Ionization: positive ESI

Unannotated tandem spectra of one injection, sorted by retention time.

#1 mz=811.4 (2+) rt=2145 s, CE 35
mz = { 736.7,680.4,737.6,788.5,679.8,1165.5,722.7,681.0,666.2,1164.5,794.0,728.2,1222.6,1065.6,1066.5,787.8,1221.7,793.2 };
intensity = { 100,32,22,17,15,14,13,12,12,10,8,6,6,6,6,5,5,4 };

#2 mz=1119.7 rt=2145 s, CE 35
mz = { 830.2,957.3,1091.6,632.0,795.4,1023.9,1009.1,1083.4,897.4,527.4,971.9,1101.6 };
intensity = { 100,82,65,50,41,39,37,36,35,25,21,12 };

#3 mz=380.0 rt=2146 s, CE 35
mz = { 311.9 };
intensity = { 100 };

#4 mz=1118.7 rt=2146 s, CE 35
mz = { 956.3,857.5,795.4,1059.8,833.4,494.3,1075.5,938.4,749.2,520.2,682.3 };
intensity = { 100,58,58,44,32,25,23,22,20,15,12 };

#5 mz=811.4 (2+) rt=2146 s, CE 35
mz = { 736.6,680.5,679.9,737.4,788.2,1164.5,722.7,1165.6,666.1,1065.5,793.9,1221.6,727.8,1066.4,793.1,1222.6,801.7,789.0 };
intensity = { 100,33,25,22,18,18,13,12,11,8,6,6,6,5,5,5,5,4 };

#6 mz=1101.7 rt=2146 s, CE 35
mz = { 665.3,647.3,1083.6,1043.4,485.3,607.4,486.3,891.5,892.4,339.2,536.4,970.5,632.3,504.2,1073.5,988.4,598.4,859.3 };
intensity = { 100,25,25,20,18,10,7,7,7,5,5,4,4,3,3,2,2,2 };

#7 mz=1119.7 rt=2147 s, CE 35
mz = { 811.0,837.5,1101.4,810.4,957.4,848.4,1078.9,654.4,846.2,973.4,1036.4 };
intensity = { 100,79,78,59,37,32,24,23,22,14,14 };

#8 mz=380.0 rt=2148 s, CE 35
mz = { 312.0 };
intensity = { 100 };

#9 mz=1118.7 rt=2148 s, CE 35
mz = { 794.4,1091.7,955.5,632.1,1031.7,665.3,1101.0,809.7,520.4,1009.0,908.2 };
intensity = { 100,78,57,53,40,37,27,22,19,15,13 };

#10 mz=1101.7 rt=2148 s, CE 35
mz = { 665.2,1083.6,647.2,1043.4,485.3,607.4,486.3,339.2,970.4,891.5,892.4,988.5,504.4,1073.5,745.4,391.3,834.5,632.2 };
intensity = { 100,31,22,18,17,9,8,7,6,6,5,3,3,3,3,3,3,3 };

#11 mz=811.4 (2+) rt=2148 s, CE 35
mz = { 736.7,680.2,737.5,788.4,1165.6,681.0,723.0,666.2,793.5,1164.6,1222.6,1066.6,1065.6,1166.6,802.0,722.4,728.0,1221.6 };
intensity = { 100,57,34,25,22,15,15,15,10,9,8,7,6,6,5,5,4,4 };

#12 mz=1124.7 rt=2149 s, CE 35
mz = { 1066.6,1065.6,1106.6,1105.6,995.6,994.6,1038.6,1096.6,1095.6,864.5,1037.6,863.4,898.5,1067.7,1062.8,899.6 };
intensity = { 100,68,24,17,7,6,5,4,3,2,2,1,1,1,1,1 };

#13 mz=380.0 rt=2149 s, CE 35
mz = { 311.9 };
intensity = { 100 };

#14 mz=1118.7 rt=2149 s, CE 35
mz = { 1060.7,907.3,667.7,940.8,1100.9,1011.0,824.5,681.7,794.5,1064.5,607.8 };
intensity = { 100,95,88,85,77,70,60,38,31,22,19 };

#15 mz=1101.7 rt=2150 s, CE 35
mz = { 665.2,1083.5,647.2,1043.4,485.3,607.3,486.3,892.3,891.4,339.3,970.3,504.2,988.4,745.3,391.4,536.2,874.7,632.3 };
intensity = { 100,35,34,17,17,11,8,7,5,5,5,4,4,3,3,3,3,2 };

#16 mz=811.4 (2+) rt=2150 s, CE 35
mz = { 736.6,680.5,679.8,737.5,788.1,1165.6,1164.6,722.7,666.1,793.7,1221.6,1222.6,1065.5,1066.5,789.0,1166.5,793.0,801.7 };
intensity = { 100,34,22,21,17,16,15,15,14,7,7,7,6,6,5,4,4,4 };

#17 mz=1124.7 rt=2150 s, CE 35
mz = { 1066.6,1065.6,1106.7,1105.7,995.6,994.7,1096.7,1038.6,1095.6,1067.6,1037.6,864.5,863.6,1062.8,898.5,899.6,948.8 };
intensity = { 100,64,25,12,8,5,4,4,2,2,2,2,2,2,1,1,1 };

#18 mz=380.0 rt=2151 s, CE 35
mz = { 311.9 };
intensity = { 100 };

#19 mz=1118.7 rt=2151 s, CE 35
mz = { 889.5,1100.5,764.0,633.5,827.1,876.6 };
intensity = { 100,74,70,44,43,23 };

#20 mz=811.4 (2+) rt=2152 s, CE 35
mz = { 736.6,680.1,737.4,1164.5,788.6,1165.6,666.6,787.8,681.0,723.1,665.8,722.5,1065.5,1221.6,793.2,1066.5,1222.6,801.5 };
intensity = { 100,46,19,14,14,11,10,9,9,8,8,7,7,6,6,5,4,4 };

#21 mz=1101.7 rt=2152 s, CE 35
mz = { 665.3,647.3,1083.7,1043.5,485.3,607.3,486.3,892.4,970.5,339.2,504.2,891.4,988.3,632.1,745.3,536.4,1073.4,619.3 };
intensity = { 100,32,26,22,16,11,8,7,5,5,5,5,4,3,3,3,3,2 };

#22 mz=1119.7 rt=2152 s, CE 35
mz = { 1055.4,962.4,928.5,895.7,930.2,649.4,777.4,553.7,1035.8,1022.0 };
intensity = { 100,78,71,35,34,24,21,18,15,10 };

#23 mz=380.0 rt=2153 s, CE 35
mz = { 311.9 };
intensity = { 100 };

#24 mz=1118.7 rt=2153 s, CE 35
mz = { 668.4,485.1,1060.8,987.1,974.5,682.3,687.6,681.4,1100.5,908.6,805.9,391.1 };
intensity = { 100,100,91,67,52,52,49,37,32,30,23,23 };

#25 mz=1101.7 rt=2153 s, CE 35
mz = { 665.3,647.3,1083.6,1043.5,485.3,607.3,339.2,891.5,504.3,892.5,970.5,486.3,632.3,859.4,391.2,598.5,988.4,1073.4 };
intensity = { 100,32,28,23,19,9,8,7,7,6,6,5,4,4,4,3,3,3 };

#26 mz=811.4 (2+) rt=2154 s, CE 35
mz = { 736.6,680.1,737.5,1164.6,722.7,666.1,787.9,1165.6,788.5,681.0,793.2,1221.6,1065.5,1222.6,727.7,794.0,994.4,801.7 };
intensity = { 100,43,19,15,14,12,11,11,10,8,8,7,6,6,5,5,5,5 };

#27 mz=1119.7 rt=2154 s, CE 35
mz = { 811.0,794.3,849.0,667.2,957.8,957.2,868.5,939.2,796.7,649.6 };
intensity = { 100,48,46,32,28,27,24,24,14,9 };

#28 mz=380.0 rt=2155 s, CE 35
mz = { 312.0 };
intensity = { 100 };

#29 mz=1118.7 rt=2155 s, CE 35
mz = { 552.4,676.4,666.5,682.4,1103.0,663.7,1100.3,757.8,1086.7,938.5,1058.9 };
intensity = { 100,75,73,70,54,36,28,21,18,17,16 };

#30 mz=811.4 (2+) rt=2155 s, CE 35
mz = { 736.7,680.1,788.2,737.5,1164.6,722.7,666.1,1165.6,681.0,793.8,1065.5,1066.5,1221.6,1222.6,994.4,727.8,789.0,723.6 };
intensity = { 100,49,18,18,15,13,13,13,11,8,7,5,5,5,4,4,4,4 };

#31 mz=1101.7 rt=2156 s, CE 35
mz = { 665.3,1083.5,647.3,485.4,1043.4,607.2,892.3,970.4,339.2,486.4,891.3,988.4,504.2,536.2,875.4,598.4,391.3,745.5 };
intensity = { 100,33,31,21,17,7,7,6,6,5,5,4,4,3,3,3,2,2 };

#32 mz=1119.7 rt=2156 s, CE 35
mz = { 810.9,1008.7,773.3,910.5,341.2,583.6,877.4,956.3,689.4,1070.4,618.3 };
intensity = { 100,36,34,33,29,28,26,23,22,13,12 };

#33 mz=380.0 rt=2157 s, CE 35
mz = { 312.0 };
intensity = { 100 };

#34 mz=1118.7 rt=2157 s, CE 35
mz = { 1042.2,794.7,1091.5,758.3,520.0,956.4,802.6 };
intensity = { 100,99,80,62,41,38,22 };

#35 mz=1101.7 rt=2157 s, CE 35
mz = { 665.3,647.3,1083.6,1043.4,485.3,607.2,486.3,892.4,970.6,891.4,504.3,339.3,391.3,1073.6,632.4,988.4,859.3,514.3 };
intensity = { 100,32,30,19,17,9,7,6,6,5,5,4,4,3,3,3,3,3 };

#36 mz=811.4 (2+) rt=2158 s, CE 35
mz = { 736.6,680.1,788.2,737.4,1164.5,666.1,1165.6,722.7,681.0,1065.5,1222.6,1221.6,793.1,1066.6,727.6,801.9,789.1,723.6 };
intensity = { 100,46,18,18,15,13,10,10,9,7,6,6,6,5,5,5,4,3 };

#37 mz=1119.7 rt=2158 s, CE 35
mz = { 1091.9,795.5,414.9,583.6,802.5,1092.8,1075.9,358.4,1090.0,957.3 };
intensity = { 100,92,70,56,51,43,37,33,32,30 };

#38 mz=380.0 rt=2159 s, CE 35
mz = { 311.9 };
intensity = { 100 };

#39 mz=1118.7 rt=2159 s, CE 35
mz = { 956.2,629.9,1090.7,353.5,1100.6,1082.6,363.3 };
intensity = { 100,70,69,56,48,35,11 };

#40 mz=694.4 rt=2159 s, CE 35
mz = { 596.4,676.1,659.2,514.1,353.4,532.3,511.8,352.4,413.6,515.2,595.5,496.7,467.6,243.1,582.5,457.1,578.2,364.4 };
intensity = { 100,43,40,39,36,36,35,35,34,31,24,23,23,22,18,17,15,13 };

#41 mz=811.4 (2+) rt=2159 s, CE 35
mz = { 736.6,680.1,1164.6,737.5,788.6,722.6,681.0,1165.6,666.6,787.8,665.9,1065.5,1221.6,793.2,1222.6,801.7,1066.5,1166.6 };
intensity = { 100,46,15,14,13,11,10,8,8,8,8,8,7,6,5,5,4,3 };

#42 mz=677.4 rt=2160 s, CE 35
mz = { 515.4,557.4,579.3,659.1,627.5,589.4,655.7,396.1,433.3,316.1,623.1,578.3,412.2,659.9,389.2,235.3,517.8,280.1 };
intensity = { 100,50,36,34,24,23,21,21,16,16,14,14,12,12,11,11,10,10 };

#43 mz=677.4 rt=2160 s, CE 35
mz = { 515.1,659.3,557.7,505.3,515.7,521.4,417.2,335.4,567.4,645.1,271.5,323.7,633.3,579.4,300.2,660.5,617.6,477.1 };
intensity = { 100,55,47,38,33,31,28,25,22,21,20,20,19,19,17,15,15,13 };

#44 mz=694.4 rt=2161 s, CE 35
mz = { 676.6,596.0,497.2,470.4,596.8,532.2,659.2,513.4,540.5,443.6,393.5,429.2,353.3,488.0,613.6,314.5,416.1,301.1 };
intensity = { 100,97,93,72,65,64,57,45,44,40,36,32,30,27,24,24,22,22 };

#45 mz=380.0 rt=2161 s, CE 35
mz = { 312.0 };
intensity = { 100 };

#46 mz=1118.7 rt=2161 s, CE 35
mz = { 1038.1,1091.7,664.1,1086.3,463.3,1005.5,372.4,744.1,485.1,1008.5,779.5,877.4,941.7,1100.3,503.5 };
intensity = { 100,98,87,48,47,44,42,34,33,25,24,20,18,16,16 };

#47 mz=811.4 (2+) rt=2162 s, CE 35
mz = { 736.7,680.1,788.2,1164.6,722.6,737.5,1165.6,681.0,793.5,1222.5,1065.6,665.9,1221.5,666.6,801.7,1066.5,723.6,994.4 };
intensity = { 100,47,15,15,14,13,11,10,9,8,7,7,7,6,5,5,5,4 };

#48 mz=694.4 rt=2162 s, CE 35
mz = { 595.4,596.4,676.5,614.5,659.2,497.5,531.0,483.4,353.3,300.2,658.1,613.5,513.4,443.3,496.8,514.6,577.6,611.1 };
intensity = { 100,91,90,27,25,24,21,20,16,16,13,12,12,11,11,10,9,9 };

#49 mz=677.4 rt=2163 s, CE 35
mz = { 659.3,579.3,515.4,497.4,622.5,487.6,643.2,401.2,413.3,297.9,565.3,514.4,434.9,227.1,495.2,632.9,533.6,402.0 };
intensity = { 100,76,68,61,59,55,48,33,26,25,23,23,22,21,20,19,16,15 };

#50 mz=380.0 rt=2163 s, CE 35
mz = { 312.0 };
intensity = { 100 };

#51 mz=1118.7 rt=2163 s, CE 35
mz = { 1061.6,939.5,794.3,963.6,664.4 };
intensity = { 100,63,61,33,19 };

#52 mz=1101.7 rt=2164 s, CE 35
mz = { 665.4,1083.7,647.3,1043.4,485.3,607.3,486.3,339.1,504.3,891.4,988.5,970.6,598.2,745.4,391.2,632.4,892.4,1073.5 };
intensity = { 100,29,26,18,17,9,7,6,6,5,4,4,4,4,4,3,3,3 };

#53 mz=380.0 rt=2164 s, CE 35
mz = { 312.0 };
intensity = { 100 };

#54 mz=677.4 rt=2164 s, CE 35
mz = { 515.3,659.5,455.2,579.0,415.3,443.9,461.3,432.9,399.3,649.4,677.6,345.1,565.5,373.2,436.5,660.1,337.0,355.2 };
intensity = { 100,97,63,61,38,38,33,32,25,24,22,20,20,20,19,18,18,17 };

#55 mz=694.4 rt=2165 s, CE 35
mz = { 596.5,497.0,676.4,658.6,393.9,521.5,675.3,614.7,667.9,550.2,467.2,587.5,685.5,457.6,649.1,511.5,595.3,674.5 };
intensity = { 100,50,41,39,35,32,29,25,23,22,22,20,20,20,20,16,16,15 };

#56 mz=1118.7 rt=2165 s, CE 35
mz = { 1100.9,486.4,488.0,781.4,727.5,649.7,795.4 };
intensity = { 100,90,55,53,44,36,24 };

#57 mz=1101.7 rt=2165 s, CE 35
mz = { 665.3,1083.6,647.4,1043.5,485.2,607.3,970.4,891.5,892.5,504.3,486.3,988.4,1073.4,391.3,834.4,875.4,859.3,632.4 };
intensity = { 100,29,25,19,13,9,8,7,6,5,5,5,4,3,3,3,2,2 };

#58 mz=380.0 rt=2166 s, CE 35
mz = { 312.0 };
intensity = { 100 };

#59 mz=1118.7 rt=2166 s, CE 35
mz = { 956.6,682.1,1100.6,955.0,806.2,680.2,909.4,907.5 };
intensity = { 100,95,70,65,39,21,16,13 };

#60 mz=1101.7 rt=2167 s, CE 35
mz = { 665.3,1083.6,647.2,485.3,1043.4,607.4,891.5,486.2,970.4,339.2,504.3,892.5,632.3,988.5,536.3,372.2,598.3,745.2 };
intensity = { 100,33,31,20,18,11,10,8,7,6,5,5,5,4,4,4,3,3 };

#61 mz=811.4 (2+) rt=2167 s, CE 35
mz = { 736.6,680.1,737.5,1164.5,1165.6,722.7,788.4,666.5,787.8,793.6,681.0,665.9,1065.5,801.8,1221.6,1222.6,1066.5,789.1 };
intensity = { 100,49,18,15,11,10,9,8,7,7,7,7,7,5,5,4,4,4 };

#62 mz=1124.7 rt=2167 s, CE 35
mz = { 1066.7,1065.7,1106.6,1105.7,994.6,995.7,1096.7,1038.7,1095.7,1037.8,864.6,863.5,898.6,1061.8,899.7,1062.7,949.6,1067.7 };
intensity = { 100,73,26,17,6,6,4,3,3,3,3,2,2,2,1,1,1,1 };

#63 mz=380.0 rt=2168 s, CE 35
mz = { 312.0 };
intensity = { 100 };

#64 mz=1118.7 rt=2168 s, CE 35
mz = { 908.6,776.0,1058.2,1008.9,794.6,606.7,598.2,981.9 };
intensity = { 100,87,72,60,54,46,44,32 };

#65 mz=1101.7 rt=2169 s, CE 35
mz = { 665.3,647.3,1083.6,485.3,1043.4,607.4,891.4,486.3,970.5,892.3,339.2,504.2,988.4,391.3,834.0,514.3,632.2,859.5 };
intensity = { 100,32,31,21,17,13,9,7,7,6,6,5,5,3,3,3,2,2 };

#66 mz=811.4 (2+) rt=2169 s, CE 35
mz = { 736.7,680.2,737.5,788.2,1165.6,722.7,1164.6,666.2,680.9,1222.6,1065.5,1066.5,793.2,1221.6,794.0,1166.6,789.0,667.1 };
intensity = { 100,51,27,17,16,15,13,13,11,8,6,6,6,6,6,5,4,4 };

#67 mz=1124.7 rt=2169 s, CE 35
mz = { 1066.6,1065.6,1106.6,1105.8,995.6,994.6,1096.7,1038.6,1067.6,1062.7,864.6,1037.7,1095.7,949.6,863.4,899.6,898.5,967.7 };
intensity = { 100,56,25,16,8,5,4,4,2,2,2,2,2,2,2,1,1,1 };

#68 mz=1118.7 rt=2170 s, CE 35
mz = { 1032.8,1100.5,1091.8,1044.4,946.5,1090.7,682.2,631.5,908.8,664.1 };
intensity = { 100,71,70,69,65,58,51,34,33,15 };

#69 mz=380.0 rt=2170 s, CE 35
mz = { 311.9 };
intensity = { 100 };

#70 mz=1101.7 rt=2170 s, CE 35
mz = { 665.2,647.3,1083.6,1043.4,485.3,607.3,892.5,486.4,339.3,970.4,891.4,632.4,745.3,391.2,988.3,1073.4,514.3,637.4 };
intensity = { 100,27,26,17,16,10,8,8,7,6,6,4,4,4,3,3,3,3 };

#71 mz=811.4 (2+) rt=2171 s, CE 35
mz = { 736.6,680.1,737.4,1164.6,788.2,666.1,722.7,681.1,1165.6,1065.4,793.6,801.7,1221.6,1222.6,1066.6,1166.6,994.4,667.0 };
intensity = { 100,42,20,16,16,12,11,9,8,8,7,5,5,5,4,3,3,3 };

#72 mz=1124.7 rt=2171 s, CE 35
mz = { 1066.6,1065.7,1106.6,1105.6,995.6,994.6,1096.6,1038.7,1037.8,1095.6,864.6,1067.7,899.6,1062.7,863.5,949.6,1061.8,898.5 };
intensity = { 100,63,28,14,6,6,4,3,3,2,2,2,2,1,1,1,1,1 };

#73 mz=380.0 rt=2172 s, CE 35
mz = { 311.9 };
intensity = { 100 };

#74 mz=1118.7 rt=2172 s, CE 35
mz = { 1100.8,1001.8,939.9,681.6,954.3,630.4,617.1,808.7 };
intensity = { 100,69,41,33,32,23,18,15 };
